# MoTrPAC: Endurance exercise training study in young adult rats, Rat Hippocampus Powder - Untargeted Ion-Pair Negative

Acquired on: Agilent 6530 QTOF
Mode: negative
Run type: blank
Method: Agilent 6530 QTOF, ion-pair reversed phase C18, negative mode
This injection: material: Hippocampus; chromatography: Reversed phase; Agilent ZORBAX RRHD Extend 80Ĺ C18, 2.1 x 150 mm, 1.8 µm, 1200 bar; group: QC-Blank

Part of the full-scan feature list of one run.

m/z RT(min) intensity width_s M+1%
850.819 3.48 6.4e2 15 -
648.925 3.48 6.1e2 19 -
532.920 3.50 1.1e3 9 -
709.864 3.50 9.5e2 24 -
531.918 3.50 8.7e2 22 -
966.000 3.50 8.2e2 14 -
762.893 3.50 6.9e2 6 -
717.941 3.50 6.6e2 6 -
914.864 3.50 6.0e2 8 -
774.914 3.51 1.1e3 21 -
534.924 3.51 1.0e3 15 -
558.965 3.51 9.2e2 7 -
798.934 3.51 7.5e2 9 -
656.958 3.53 1.3e3 34 -
590.946 3.53 7.8e2 10 -
796.876 3.53 7.8e2 8 -
634.934 3.55 9.9e2 11 -
600.954 3.55 8.6e2 33 -
778.914 3.55 7.9e2 19 -
736.917 3.56 1.0e3 18 -
710.874 3.56 8.2e2 12 -
578.931 3.56 8.1e2 22 -
856.915 3.56 7.7e2 9 -
830.808 3.56 7.5e2 11 -
676.942 3.56 6.3e2 9 -
749.927 3.56 6.0e2 6 -
982.993 3.56 5.9e2 19 -
550.883 3.58 1.1e3 36 -
711.921 3.58 9.8e2 7 -
587.003 3.58 9.1e2 26 -
573.959 3.58 8.9e2 10 -
716.911 3.58 7.8e2 6 -
740.941 3.58 7.7e2 18 -
706.879 3.58 7.1e2 11 -
771.893 3.58 6.0e2 8 -
693.921 3.60 8.5e2 27 -
812.904 3.60 6.6e2 9 -
700.932 3.61 1.0e3 17 -
788.872 3.61 8.6e2 10 -
440.970 3.61 8.5e2 15 -
